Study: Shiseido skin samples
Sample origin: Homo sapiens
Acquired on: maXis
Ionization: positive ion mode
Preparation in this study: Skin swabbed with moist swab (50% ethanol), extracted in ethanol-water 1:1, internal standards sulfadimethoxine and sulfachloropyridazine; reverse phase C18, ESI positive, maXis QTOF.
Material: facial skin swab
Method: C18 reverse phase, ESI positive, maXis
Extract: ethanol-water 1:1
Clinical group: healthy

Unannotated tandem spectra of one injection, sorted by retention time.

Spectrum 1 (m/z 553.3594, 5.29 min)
ions = [
    (103.0752, 100),
    (117.0918, 84),
    (118.0962, 23),
    (133.0863, 32),
    (147.1059, 49),
    (161.1171, 26),
    (175.1348, 20),
    (177.1108, 48),
    (205.1444, 15),
    (461.2805, 16)
]

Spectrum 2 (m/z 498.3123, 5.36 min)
ions = [
    (103.0753, 25),
    (131.1058, 7),
    (133.0859, 15),
    (147.1027, 12),
    (191.1276, 7),
    (202.1151, 11),
    (213.1073, 7),
    (230.1630, 7),
    (496.3016, 10),
    (498.3112, 100)
]

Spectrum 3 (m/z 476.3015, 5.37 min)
ions = [
    (101.0994, 13),
    (103.0763, 13),
    (117.0878, 13),
    (147.1037, 17),
    (161.1128, 14),
    (187.1173, 10),
    (304.1609, 10),
    (356.9383, 12),
    (402.7906, 10),
    (476.2993, 100)
]

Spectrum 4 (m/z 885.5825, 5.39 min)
ions = [
    (133.0856, 3),
    (169.0849, 3),
    (419.2600, 3),
    (428.0869, 4),
    (450.1870, 3),
    (465.1867, 3),
    (538.2920, 3),
    (657.6360, 3),
    (698.1684, 4),
    (885.5712, 100)
]

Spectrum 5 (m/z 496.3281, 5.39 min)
ions = [
    (103.0766, 100),
    (132.1040, 24),
    (147.0997, 52),
    (150.0977, 22),
    (161.1179, 53),
    (177.1109, 23),
    (191.1302, 50),
    (213.1362, 22),
    (325.1725, 29),
    (377.6609, 23)
]

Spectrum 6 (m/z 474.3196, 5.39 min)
ions = [
    (89.0582, 43),
    (103.0745, 85),
    (117.0923, 55),
    (133.0865, 89),
    (147.1044, 38),
    (161.1169, 100),
    (221.0654, 35),
    (223.1514, 37),
    (247.0860, 56),
    (437.8461, 30)
]

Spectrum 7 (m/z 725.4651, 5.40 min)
ions = [
    (103.0767, 76),
    (117.0908, 78),
    (131.1083, 40),
    (161.1192, 51),
    (205.1455, 42),
    (279.1802, 42),
    (484.2309, 41),
    (540.6206, 40),
    (722.9630, 100),
    (723.4659, 81)
]

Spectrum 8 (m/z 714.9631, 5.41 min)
ions = [
    (89.0569, 14),
    (101.0581, 13),
    (103.0764, 100),
    (117.0921, 26),
    (133.0850, 25),
    (147.0998, 21),
    (202.1131, 13),
    (279.6981, 13),
    (319.1829, 13),
    (691.2314, 13)
]

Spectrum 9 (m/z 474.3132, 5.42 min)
ions = [
    (89.0598, 91),
    (103.0764, 100),
    (147.1024, 39),
    (180.1053, 26),
    (191.1284, 31),
    (205.1454, 45),
    (238.1432, 27),
    (261.1350, 31),
    (281.2170, 27),
    (394.2172, 26)
]

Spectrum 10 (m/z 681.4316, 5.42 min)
ions = [
    (103.0753, 37),
    (117.0921, 58),
    (133.0861, 52),
    (147.1060, 38),
    (161.1160, 32),
    (172.1037, 23),
    (191.1295, 56),
    (496.5845, 21),
    (678.9374, 84),
    (679.4384, 100)
]

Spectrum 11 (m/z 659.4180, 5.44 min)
ions = [
    (89.0614, 5),
    (103.0774, 7),
    (117.0914, 10),
    (131.1050, 5),
    (133.0835, 5),
    (147.1019, 11),
    (161.1184, 8),
    (656.9217, 21),
    (657.4261, 10),
    (659.4081, 100)
]

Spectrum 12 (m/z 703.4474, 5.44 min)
ions = [
    (103.0750, 18),
    (117.0905, 42),
    (147.1028, 34),
    (161.1235, 17),
    (233.1617, 18),
    (387.2205, 17),
    (581.3535, 20),
    (700.3600, 16),
    (700.9523, 100),
    (701.4489, 84)
]
